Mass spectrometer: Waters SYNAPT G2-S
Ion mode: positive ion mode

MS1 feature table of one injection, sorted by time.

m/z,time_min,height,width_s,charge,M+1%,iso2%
259.116,10.84,4.5e2,147,-,-,-
147.092,10.84,2.7e2,52,-,-,-
103.075,10.84,2.6e2,71,-,-,-
279.156,10.84,2.1e2,84,-,-,-
338.342,10.91,6.7e2,24,-,-,-
153.115,10.91,2.7e2,58,-,-,-
675.517,10.91,2.7e2,32,-,-,-
280.193,10.91,2.6e2,39,-,-,-
257.102,10.91,2.5e2,39,-,-,-
179.118,10.91,2.3e2,71,-,-,-
243.137,10.91,2.1e2,63,-,-,-
323.147,10.91,1.6e2,47,-,-,-
132.079,10.91,1.5e2,39,-,-,-
582.402,10.97,7.9e2,23,2,72,-
187.097,10.97,3.3e2,34,-,-,-
166.110,10.97,2.6e2,99,-,-,-
124.077,10.97,2.2e2,65,-,-,-
149.108,10.97,2.2e2,167,-,-,-
326.378,10.97,1.9e2,31,-,-,-
355.282,11.03,4.9e2,19,-,-,-
253.142,11.03,2.6e2,52,-,-,-
191.129,11.03,2.2e2,71,-,-,-
413.323,11.03,1.6e2,104,-,-,-
139.123,11.03,1.5e2,63,-,-,-
276.199,11.03,1.2e2,34,-,-,-
149.083,11.11,3.6e2,127,-,-,-
164.120,11.11,2.9e2,83,-,-,-
663.465,11.11,2.7e2,34,-,-,-
295.189,11.11,2.7e2,50,-,-,-
277.178,11.11,2.5e2,112,-,-,-
126.088,11.11,2.2e2,102,-,-,-
240.232,11.11,1.2e2,44,-,-,-
163.086,11.11,1.1e2,28,-,-,-
163.125,11.11,1.0e2,39,-,-,-
123.092,11.16,1.0e3,258,-,-,-
771.610,11.16,6.1e2,36,-,-,-
309.203,11.16,4.5e2,19,-,-,-
375.213,11.16,2.8e2,75,-,-,-
284.331,11.16,2.0e2,31,-,-,-
332.215,11.16,2.0e2,66,-,-,-
231.138,11.16,1.8e2,19,-,-,-
149.024,11.16,1.8e2,53,-,-,-
138.104,11.24,6.3e2,36,-,-,-
139.098,11.24,3.1e2,58,-,-,-
220.110,11.24,3.0e2,76,-,-,-
610.184,11.24,2.6e2,47,-,-,-
235.164,11.24,2.3e2,40,-,-,-
243.083,11.24,1.4e2,55,-,-,-
121.040,11.30,3.6e2,144,-,-,-
164.118,11.30,3.1e2,44,-,-,-
414.265,11.30,2.8e2,47,-,-,-
178.134,11.30,2.6e2,84,-,-,-
263.161,11.30,2.6e2,73,-,-,-
287.148,11.30,2.6e2,47,-,-,-
172.113,11.30,2.4e2,86,-,-,-
136.113,11.37,5.9e2,192,-,-,-
772.613,11.37,4.0e2,24,-,-,-
130.067,11.37,3.2e2,42,-,-,-
325.269,11.37,2.3e2,39,-,-,-
361.243,11.37,1.9e2,61,-,-,-
133.077,11.37,1.8e2,186,-,-,-
237.172,11.37,1.7e2,36,-,-,-
267.119,11.37,1.5e2,52,-,-,-
149.072,11.37,1.3e2,27,-,-,-
195.125,11.43,3.3e2,24,-,-,-
221.162,11.43,2.6e2,55,-,-,-
237.110,11.43,2.5e2,108,-,-,-
216.131,11.43,2.5e2,32,-,-,-
689.527,11.43,2.3e2,45,-,-,-
235.168,11.43,2.2e2,27,-,-,-
675.520,11.43,2.1e2,42,-,-,-
267.159,11.43,1.4e2,31,-,-,-
110.060,11.43,1.4e2,23,-,-,-
207.109,11.49,2.7e2,19,-,-,-
178.160,11.49,2.7e2,65,-,-,-
281.137,11.49,2.6e2,27,-,-,-
200.144,11.49,2.5e2,36,-,-,-
269.138,11.49,2.5e2,27,-,-,-
171.121,11.49,2.3e2,36,-,-,-
305.244,11.49,1.6e2,40,-,-,-
135.094,11.49,1.5e2,60,-,-,-
180.080,11.49,1.4e2,36,-,-,-
375.217,11.56,2.8e2,16,-,-,-
152.082,11.56,2.5e2,151,-,-,-
155.155,11.56,2.4e2,143,-,-,-
232.169,11.56,2.3e2,44,-,-,-
203.129,11.56,2.1e2,112,-,-,-
228.232,11.56,1.6e2,154,-,-,-
289.177,11.56,1.4e2,27,-,-,-
241.143,11.56,1.0e2,36,-,-,-
187.094,11.62,4.5e2,27,-,-,-
250.179,11.62,4.1e2,21,-,-,-
701.531,11.62,2.2e2,40,-,-,-
295.152,11.62,2.0e2,105,-,-,-
227.126,11.62,1.9e2,73,-,-,-
215.158,11.62,1.6e2,32,-,-,-
175.087,11.62,1.3e2,23,-,-,-
201.111,11.70,4.8e2,27,-,-,-
190.134,11.70,2.6e2,131,-,-,-
134.072,11.70,2.5e2,45,-,-,-
